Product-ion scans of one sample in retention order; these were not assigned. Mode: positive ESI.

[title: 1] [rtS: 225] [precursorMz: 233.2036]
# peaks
231.190|18
229.023|9
226.176|10
224.199|57
223.190|29
216.202|9
211.206|10
210.202|100
209.193|20
208.181|9
203.177|22
201.192|10
196.189|9
194.987|9
193.000|9
189.053|8
188.178|9
165.046|8
160.143|9
152.127|9
138.125|15
130.067|10
126.835|8
126.136|10
125.103|10
124.006|9
123.977|8
96.084|8
//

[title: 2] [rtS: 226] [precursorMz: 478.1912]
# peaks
445.096|24
440.160|43
413.717|22
413.145|47
406.242|22
401.203|23
394.737|23
394.254|23
380.136|28
367.157|23
362.168|22
354.653|26
345.688|23
336.123|26
312.150|22
308.122|26
300.099|30
298.119|100
272.094|22
258.075|26
225.118|42
215.140|27
198.132|22
197.127|42
185.062|24
181.100|40
145.092|22
127.050|24
//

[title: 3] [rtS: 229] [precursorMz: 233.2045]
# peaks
224.222|19
224.201|34
223.208|48
222.221|14
222.186|26
218.203|28
217.193|15
215.196|15
210.199|100
209.193|34
208.204|39
201.197|38
196.205|24
196.180|18
194.918|15
194.191|21
193.997|14
190.116|15
188.966|15
178.973|15
170.958|39
167.152|15
165.060|15
146.119|16
125.124|26
124.122|15
98.000|18
95.082|16
//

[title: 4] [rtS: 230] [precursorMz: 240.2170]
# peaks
236.198|25
232.226|19
231.192|18
230.181|17
224.203|49
222.184|16
218.215|18
218.193|17
217.214|30
217.191|19
216.182|16
211.180|17
208.187|35
184.155|15
183.147|72
176.140|17
175.149|16
170.966|15
162.040|16
161.145|20
159.132|16
132.127|18
131.117|16
127.098|100
125.121|18
125.088|18
99.096|17
98.096|31
//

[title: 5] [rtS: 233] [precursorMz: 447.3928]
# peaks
447.394|100
408.230|14
388.263|16
369.186|13
365.292|14
344.121|16
341.236|17
308.182|13
282.034|15
279.107|18
279.054|16
277.093|13
265.110|15
260.140|19
259.210|17
236.192|16
228.111|15
222.189|16
210.180|17
202.081|13
186.076|14
175.073|15
165.089|17
157.073|17
136.081|14
130.087|17
107.971|16
100.083|17
//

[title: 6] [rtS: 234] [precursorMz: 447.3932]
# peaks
447.394|100
429.388|16
422.253|15
413.142|13
383.053|18
380.925|15
377.078|16
366.137|15
363.343|15
347.144|14
343.999|14
341.247|13
326.141|14
321.180|13
306.100|19
296.959|14
277.043|13
275.148|16
231.054|15
220.035|16
218.082|13
212.221|21
200.128|18
169.066|15
152.070|14
144.082|18
137.065|13
110.068|16
//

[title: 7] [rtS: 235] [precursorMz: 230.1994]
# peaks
230.201|83
224.202|36
223.190|47
220.211|16
220.177|17
217.196|21
212.940|14
210.187|65
209.193|100
208.185|37
196.165|35
194.197|21
183.121|14
167.150|17
160.991|15
160.137|19
157.897|16
155.044|16
153.132|18
152.105|14
149.122|15
147.117|14
138.122|16
131.120|16
130.044|15
119.964|14
117.107|16
95.092|16
//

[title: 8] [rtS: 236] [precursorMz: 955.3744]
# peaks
955.371|28
937.359|15
882.374|26
881.343|36
880.340|100
825.206|17
773.925|19
769.750|19
718.078|16
709.512|16
699.302|19
666.288|16
584.265|15
583.233|22
559.241|15
553.242|18
546.217|17
545.193|20
529.164|19
522.201|16
506.226|17
414.151|16
413.146|15
411.174|15
401.204|17
336.120|17
298.115|44
185.068|15
//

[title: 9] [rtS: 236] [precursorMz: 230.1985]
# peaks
230.200|100
226.209|13
224.215|13
223.190|60
222.181|22
217.190|16
210.181|26
209.194|88
208.186|20
206.193|15
205.166|14
204.960|13
200.202|12
195.180|17
192.174|12
186.995|13
184.159|13
182.150|13
170.955|14
167.141|13
152.046|14
146.136|14
140.143|13
137.096|14
135.108|16
135.055|13
128.959|13
96.082|23
//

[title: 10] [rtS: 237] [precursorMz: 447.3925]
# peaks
447.391|100
445.378|14
429.396|15
409.216|9
399.126|9
349.182|8
345.174|11
332.898|9
318.159|9
305.183|9
293.127|8
284.094|8
238.217|10
238.126|9
230.960|9
226.141|8
213.205|9
208.101|10
202.116|10
197.111|9
185.984|9
183.040|9
153.066|9
148.986|9
147.074|10
134.923|12
119.088|8
100.075|11
//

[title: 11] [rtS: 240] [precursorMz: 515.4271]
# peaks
515.428|100
495.713|6
475.413|10
474.422|11
473.416|30
469.398|7
417.129|7
399.066|6
395.187|6
384.016|6
374.077|6
366.133|7
353.109|7
334.651|7
313.120|6
307.983|8
293.140|9
265.201|6
239.082|7
223.092|6
213.097|8
181.080|6
161.064|7
158.989|7
149.098|7
148.065|6
130.044|8
93.071|7
//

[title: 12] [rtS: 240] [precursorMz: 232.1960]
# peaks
230.198|17
225.190|9
224.993|8
224.199|29
223.192|62
222.184|11
210.192|14
210.009|8
209.194|100
208.205|23
207.187|9
196.174|10
195.177|9
166.161|11
161.155|10
147.136|10
145.099|9
145.012|8
138.127|13
132.131|12
129.131|8
123.095|8
112.041|10
111.045|9
109.968|12
109.099|8
99.987|11
97.089|8
//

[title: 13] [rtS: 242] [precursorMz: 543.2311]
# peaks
508.490|16
507.988|16
507.495|31
502.422|20
500.479|18
499.009|16
498.496|100
498.127|23
492.285|16
484.913|19
483.214|16
481.902|20
451.484|31
451.137|17
442.886|15
405.024|19
399.229|15
386.970|16
370.129|17
354.674|19
338.327|15
232.190|19
227.180|18
213.068|17
187.066|20
135.001|17
116.070|26
104.054|15
//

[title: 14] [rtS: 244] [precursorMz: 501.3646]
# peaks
501.367|100
410.868|9
406.246|8
401.056|8
394.132|13
357.107|7
355.094|7
349.651|9
348.008|7
339.045|9
325.098|7
267.865|7
266.083|10
264.955|9
263.183|7
256.124|8
242.076|7
211.135|10
204.107|8
188.074|7
187.014|7
182.078|8
159.086|8
158.959|8
138.057|8
130.064|7
127.090|7
119.090|8
//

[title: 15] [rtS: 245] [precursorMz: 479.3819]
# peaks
479.382|100
477.404|9
462.367|18
461.367|29
444.689|9
441.279|7
413.260|7
403.707|8
353.195|8
352.216|7
349.770|8
343.180|8
323.195|7
322.187|8
299.238|9
297.062|7
290.903|7
275.158|7
265.227|11
235.132|10
235.104|7
230.123|7
212.215|8
195.078|8
157.095|13
120.062|9
112.077|10
105.067|7
//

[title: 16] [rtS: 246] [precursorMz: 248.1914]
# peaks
240.188|13
239.187|81
238.197|9
237.206|7
236.190|10
230.186|15
229.193|9
226.193|12
225.189|100
222.187|19
215.196|50
208.206|35
207.179|15
206.186|11
196.171|12
195.191|17
195.151|14
194.188|48
182.145|10
180.157|11
169.103|7
149.016|8
146.122|7
127.100|13
124.111|12
112.113|9
107.088|8
98.101|8
//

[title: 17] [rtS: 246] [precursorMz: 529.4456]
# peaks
529.450|100
527.422|7
488.438|12
487.437|16
485.422|8
430.377|11
402.311|34
398.208|6
388.290|5
382.119|5
380.330|10
346.285|9
336.301|7
320.311|5
311.297|6
304.252|7
303.241|14
281.259|9
272.146|5
213.158|7
185.095|7
176.145|5
165.146|10
164.143|55
147.112|6
107.967|6
107.082|5
96.080|8
//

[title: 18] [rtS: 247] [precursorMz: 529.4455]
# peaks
529.448|100
527.431|11
527.267|9
510.332|10
488.432|17
487.451|29
487.427|19
430.380|10
407.162|12
403.322|22
402.308|58
397.331|13
385.894|9
380.332|13
374.659|10
374.278|11
353.102|10
338.320|9
318.930|9
312.136|9
303.241|23
261.224|15
229.101|9
196.120|11
164.144|62
157.108|10
127.093|11
107.084|10
//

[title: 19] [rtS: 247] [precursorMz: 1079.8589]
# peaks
1077.341|8
1031.392|6
960.138|8
940.342|7
906.657|7
834.793|9
801.754|8
555.909|6
555.534|7
555.445|6
555.037|9
553.716|6
553.433|19
552.437|56
551.535|9
551.501|8
551.429|100
551.249|9
550.592|7
468.833|8
468.230|6
375.145|7
363.124|6
294.936|6
249.144|7
225.068|11
158.097|13
157.048|9
//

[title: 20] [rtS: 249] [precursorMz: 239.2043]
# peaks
239.205|21
230.201|28
229.213|20
226.182|20
224.198|26
223.196|17
222.053|18
219.073|15
218.197|21
217.204|16
216.201|100
215.188|21
212.929|18
211.181|18
208.188|40
194.188|34
193.075|16
180.176|16
175.110|15
174.897|19
166.070|19
155.086|15
153.120|19
142.032|18
132.124|16
130.999|15
126.094|17
121.071|19
//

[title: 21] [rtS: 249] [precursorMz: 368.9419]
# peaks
368.937|100
366.940|26
355.932|20
353.922|38
351.920|36
298.113|15
297.117|20
290.941|16
289.025|15
287.015|18
283.122|14
260.063|17
257.196|16
257.081|16
248.856|14
211.071|16
197.041|18
191.160|16
189.042|14
183.086|14
165.100|18
163.048|15
154.121|24
154.055|19
153.140|17
139.092|15
123.082|19
101.059|17
//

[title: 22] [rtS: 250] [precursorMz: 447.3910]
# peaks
447.396|100
445.376|19
445.285|11
438.158|13
389.142|14
375.060|13
371.162|13
369.037|11
358.184|15
331.020|14
299.028|12
288.144|13
278.865|12
272.067|12
269.004|16
252.203|15
239.242|11
224.201|14
223.184|11
220.171|14
217.072|16
215.884|11
159.085|12
158.072|18
153.058|12
133.059|14
118.084|11
102.092|12
//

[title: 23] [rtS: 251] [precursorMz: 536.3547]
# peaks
536.359|100
519.351|19
518.354|15
500.331|10
495.399|8
494.877|8
474.326|8
432.320|7
409.680|7
406.700|8
404.672|7
390.679|9
380.149|9
360.976|10
320.660|7
310.180|7
309.147|9
301.086|9
295.093|6
240.135|7
229.122|9
213.123|8
166.068|8
161.069|9
158.085|7
152.139|7
134.985|8
116.071|6
//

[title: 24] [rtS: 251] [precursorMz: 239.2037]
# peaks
231.193|20
230.199|31
229.212|19
224.202|20
224.161|10
222.184|27
221.212|9
217.192|27
216.201|100
211.030|9
210.181|9
208.186|23
206.186|15
204.107|10
202.182|12
201.067|10
200.174|11
194.193|12
167.144|10
155.082|9
153.129|10
145.135|10
139.139|11
138.973|9
138.129|11
112.111|9
107.086|9
105.069|9
//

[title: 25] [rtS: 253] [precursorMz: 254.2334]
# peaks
211.188|2
210.185|3
197.164|16
191.159|2
184.153|4
183.148|27
182.190|3
170.163|4
168.174|5
154.122|2
142.159|11
140.142|4
129.137|2
127.099|100
112.112|2
110.098|4
106.093|3
100.076|4
98.097|12
92.078|4
//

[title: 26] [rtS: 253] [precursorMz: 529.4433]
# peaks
529.447|100
527.415|3
527.088|3
510.322|3
490.320|2
488.438|13
487.508|3
487.437|35
448.896|3
436.659|3
427.525|3
427.229|3
384.730|3
330.170|3
310.138|4
309.056|2
308.158|3
306.152|3
290.140|3
279.104|3
276.090|4
254.160|3
244.886|3
234.120|3
219.093|4
183.110|3
147.074|2
125.063|2
//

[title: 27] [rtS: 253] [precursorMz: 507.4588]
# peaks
507.463|100
505.238|10
431.262|10
391.025|10
381.340|19
380.327|52
369.156|10
366.304|26
336.301|13
307.139|12
294.178|10
281.254|59
274.014|11
261.146|11
242.107|10
228.171|11
211.204|10
171.148|10
167.084|10
161.130|11
159.075|11
151.098|10
143.166|13
142.165|12
133.105|11
127.081|10
124.091|10
110.097|10
//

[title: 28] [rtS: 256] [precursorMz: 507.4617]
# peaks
507.463|100
466.450|5
465.448|6
448.402|8
447.395|21
444.748|4
422.405|6
409.398|6
408.398|19
394.344|4
381.330|11
380.456|4
380.328|41
376.673|4
366.309|4
324.300|11
311.289|4
310.286|5
302.891|4
287.141|4
282.261|7
281.258|33
210.184|6
182.190|13
174.132|4
168.171|9
154.131|4
110.097|4
//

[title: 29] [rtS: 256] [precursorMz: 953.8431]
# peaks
936.264|6
887.867|5
849.961|5
809.543|7
774.955|8
764.228|5
763.783|6
755.610|8
673.469|5
668.875|5
589.221|7
531.476|6
529.444|5
509.467|10
508.464|33
507.691|7
507.463|100
506.419|8
473.261|6
448.401|16
447.402|20
426.156|6
361.131|6
265.072|9
227.177|6
226.958|9
213.118|6
115.082|6
//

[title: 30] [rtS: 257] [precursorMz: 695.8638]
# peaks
695.866|9
693.275|12
651.342|9
615.143|9
604.845|10
600.804|9
556.980|12
533.279|16
532.281|23
529.439|9
510.804|9
480.767|10
479.770|10
447.391|19
441.158|10
434.259|12
434.207|14
433.208|100
430.126|10
341.200|9
336.143|9
279.141|13
261.116|11
233.125|15
182.078|9
174.092|11
173.093|50
120.082|10
//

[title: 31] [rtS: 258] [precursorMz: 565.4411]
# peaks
565.444|100
550.228|14
547.286|15
524.435|16
523.437|29
483.253|15
472.153|14
438.220|16
424.465|17
410.663|13
406.993|15
406.146|13
403.172|13
385.179|15
376.430|14
376.148|13
371.995|14
344.149|13
344.084|14
335.394|14
288.935|16
285.111|14
283.105|14
278.071|14
268.097|15
256.131|15
211.103|13
147.078|13
//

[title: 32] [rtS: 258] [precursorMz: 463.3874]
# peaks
463.389|100
461.419|5
459.158|3
447.396|6
446.381|14
445.379|51
444.278|3
433.359|2
427.370|4
410.820|3
358.964|2
331.093|2
321.121|5
296.117|2
295.172|2
294.209|3
224.199|4
222.223|3
211.149|3
206.008|3
197.155|2
192.069|3
189.102|2
173.088|3
154.126|2
133.107|3
104.108|3
93.071|3
//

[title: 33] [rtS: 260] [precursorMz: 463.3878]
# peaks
463.390|100
461.403|12
446.380|27
445.375|67
433.227|6
384.988|6
367.231|7
339.151|5
317.159|6
303.671|7
266.116|6
262.080|6
253.048|6
245.108|6
224.203|8
221.046|8
206.188|7
203.070|5
193.075|7
186.077|6
175.084|7
171.145|7
158.957|6
131.067|6
131.049|6
125.072|6
125.024|6
110.093|7
//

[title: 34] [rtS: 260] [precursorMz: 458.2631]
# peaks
458.263|11
456.349|13
455.341|16
398.146|17
397.150|18
387.146|11
376.209|13
371.066|12
371.032|11
351.877|11
347.175|11
341.899|12
323.202|12
322.203|28
321.204|100
318.130|13
317.149|12
312.160|12
311.140|25
270.181|11
243.074|11
241.949|11
215.165|13
171.088|11
157.108|16
135.062|11
120.081|11
118.050|12
//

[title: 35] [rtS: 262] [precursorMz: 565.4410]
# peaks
565.445|100
555.286|12
528.300|12
525.445|13
486.255|11
452.974|12
445.269|15
439.977|12
430.423|11
413.091|11
410.272|12
399.311|13
373.709|11
365.133|15
363.204|13
349.090|11
323.124|13
306.926|11
285.135|13
258.177|11
223.146|11
199.181|14
197.917|13
173.020|13
160.118|11
148.048|19
147.069|15
129.095|12
//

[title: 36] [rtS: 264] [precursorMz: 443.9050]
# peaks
443.906|52
441.313|19
426.271|19
401.887|71
388.177|20
315.104|24
310.174|18
301.100|20
287.119|19
274.979|100
270.082|18
256.960|18
247.968|26
246.964|31
241.108|21
229.195|19
214.967|18
177.064|18
165.013|18
164.099|21
161.092|18
159.065|18
153.100|21
149.024|38
148.076|21
120.077|21
117.061|20
103.053|19
//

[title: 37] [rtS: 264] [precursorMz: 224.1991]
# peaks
224.198|100
222.184|13
220.077|14
215.191|15
213.057|16
210.186|31
202.988|13
198.956|15
194.163|16
168.136|18
167.152|16
165.054|16
163.111|13
159.050|17
157.021|13
152.031|19
145.101|13
145.039|13
139.041|12
137.028|14
133.986|17
132.047|16
125.064|18
107.090|14
101.952|36
97.064|15
96.078|14
87.958|14
//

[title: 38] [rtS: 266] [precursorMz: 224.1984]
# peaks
222.188|59
215.194|50
212.053|55
211.262|54
209.182|51
197.130|74
195.066|81
172.029|55
160.902|50
154.139|65
149.054|50
148.133|60
147.057|62
143.958|56
143.016|67
138.963|47
133.098|56
132.060|62
128.030|62
126.987|57
125.059|47
121.028|45
119.088|49
118.114|70
116.971|50
116.930|46
105.067|63
101.950|100
//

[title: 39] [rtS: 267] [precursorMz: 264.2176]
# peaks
262.131|31
254.190|37
243.099|25
210.187|25
201.151|71
199.174|29
197.164|31
195.148|98
183.151|32
170.196|29
168.131|26
166.129|25
157.130|25
154.108|25
153.103|38
149.123|24
142.158|84
141.147|24
128.848|24
127.099|91
127.032|24
120.087|28
110.098|100
107.087|66
106.093|28
105.089|29
100.077|42
98.098|42
//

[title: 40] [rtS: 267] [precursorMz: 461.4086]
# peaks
461.411|100
459.394|14
443.400|9
432.310|8
418.223|9
362.130|10
360.039|10
353.199|10
348.131|9
340.123|8
336.021|10
328.371|8
326.930|8
320.122|9
318.138|9
297.155|8
288.191|8
287.070|9
268.951|8
265.941|9
250.209|8
232.251|8
229.155|9
227.183|9
197.164|10
176.035|14
123.082|8
101.947|9
//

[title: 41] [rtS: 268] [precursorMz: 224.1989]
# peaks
224.200|100
222.184|18
220.198|16
213.051|22
210.078|18
208.198|17
208.164|16
199.088|16
195.069|19
194.093|17
184.925|18
166.947|16
154.908|17
152.117|17
151.031|17
144.943|17
144.084|22
139.135|21
136.081|19
126.965|18
119.964|18
116.973|16
109.105|18
101.952|47
99.074|22
96.084|17
95.086|17
92.060|21
//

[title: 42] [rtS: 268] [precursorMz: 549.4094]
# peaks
549.418|100
540.723|16
515.271|15
509.258|19
507.410|21
504.471|15
486.417|17
484.795|15
468.084|16
461.011|19
454.780|17
431.179|15
389.107|15
331.111|17
318.021|17
309.004|17
298.179|14
283.072|14
278.098|18
261.063|17
247.125|17
240.197|14
227.096|14
212.143|17
207.152|17
183.137|19
138.097|14
130.074|15
//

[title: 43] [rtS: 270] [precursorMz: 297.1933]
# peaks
295.186|9
225.111|15
224.107|52
222.101|8
216.920|10
215.066|9
213.103|8
200.926|8
197.117|17
195.095|8
194.095|100
193.075|8
191.075|9
187.115|10
181.091|14
175.026|9
174.928|8
167.925|11
167.075|15
167.034|8
161.135|8
155.089|9
145.097|8
142.075|11
133.064|9
132.113|8
123.084|8
121.031|10
//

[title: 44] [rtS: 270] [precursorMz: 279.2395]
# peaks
277.120|12
263.064|13
246.168|11
240.022|11
234.080|11
226.114|12
213.157|10
207.112|11
197.162|20
194.155|12
193.148|11
189.050|11
179.976|15
170.197|11
164.147|25
159.967|11
157.168|10
154.159|12
138.088|11
133.059|12
128.109|11
127.099|100
110.095|19
105.069|11
100.081|11
99.090|11
98.099|12
93.069|11
//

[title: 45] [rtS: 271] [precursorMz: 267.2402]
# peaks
254.947|7
239.177|7
230.054|7
208.112|7
204.172|8
197.165|24
194.189|8
183.188|7
183.146|17
182.189|9
168.171|9
159.027|6
155.151|7
154.121|7
148.140|9
145.101|8
142.159|9
127.098|100
127.039|8
125.006|8
106.094|10
100.075|15
99.102|9
98.987|8
98.096|13
95.086|7
92.079|8
91.057|8
//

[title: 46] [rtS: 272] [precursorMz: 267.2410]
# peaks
238.077|16
221.132|18
220.993|15
203.982|21
203.050|18
202.164|19
187.148|17
183.149|20
183.092|15
182.191|17
181.080|16
179.106|15
170.160|17
169.064|15
168.176|19
157.135|16
154.121|17
152.065|17
142.163|14
139.114|15
129.138|15
127.099|100
127.030|15
120.082|18
112.111|16
111.045|17
100.077|19
98.096|17
//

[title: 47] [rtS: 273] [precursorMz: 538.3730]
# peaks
538.374|100
520.364|24
501.183|10
451.493|9
442.493|13
424.473|9
421.951|9
406.114|9
404.496|9
404.219|9
395.489|11
391.139|11
380.013|13
355.061|8
354.094|10
339.052|9
325.123|10
323.145|9
305.060|13
285.259|9
229.158|8
207.097|11
206.102|9
181.128|10
175.031|9
141.021|9
134.101|9
113.114|10
//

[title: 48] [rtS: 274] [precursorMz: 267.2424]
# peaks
249.911|16
239.048|15
224.202|22
221.144|17
221.096|21
202.892|18
197.161|19
195.149|18
191.009|14
185.136|16
184.149|20
183.153|16
182.191|17
180.085|16
179.080|16
171.148|17
171.075|18
169.102|21
167.932|17
166.995|15
157.001|13
147.071|19
145.101|15
142.160|19
132.001|16
127.098|100
114.094|19
111.041|24
//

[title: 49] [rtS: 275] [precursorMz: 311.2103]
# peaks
284.154|4
280.896|4
271.870|5
249.062|4
235.972|4
226.072|4
225.107|33
224.199|4
224.146|4
224.106|86
220.883|4
212.102|13
211.071|4
209.084|7
196.110|22
195.102|13
194.095|100
186.101|4
183.029|5
182.095|4
182.078|4
181.090|8
175.152|4
159.100|4
137.079|4
129.072|4
125.989|4
110.070|4
//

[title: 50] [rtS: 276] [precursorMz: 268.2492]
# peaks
252.234|10
250.899|11
248.007|10
233.061|11
229.209|10
214.917|10
197.158|12
191.101|15
184.086|13
183.148|25
182.196|11
177.170|10
170.191|12
161.054|10
158.177|11
155.116|10
148.142|10
145.036|10
142.051|10
141.049|11
135.066|13
127.098|100
119.016|10
106.091|10
100.113|10
98.094|20
92.081|12
56.049|11
//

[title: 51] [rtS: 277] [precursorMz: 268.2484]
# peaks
227.087|10
213.097|10
210.219|8
210.184|11
198.177|9
197.164|11
196.134|8
184.153|8
183.147|21
180.101|10
170.194|17
169.017|10
168.172|8
159.939|8
157.100|9
156.172|22
155.007|8
142.156|14
128.102|9
127.125|10
127.099|100
119.973|10
110.099|9
106.067|9
105.081|9
100.077|9
99.097|9
98.097|28
//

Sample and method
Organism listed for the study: Scleractinia
Mass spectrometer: maXis
Preparation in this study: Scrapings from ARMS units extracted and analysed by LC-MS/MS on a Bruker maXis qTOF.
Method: maXis qTOF LC-MS
Material: ARMS unit scrapings
Setting: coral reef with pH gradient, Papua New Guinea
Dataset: Papua New Guinea pH gradient ARMS
Tags: marine, coral, ARMS
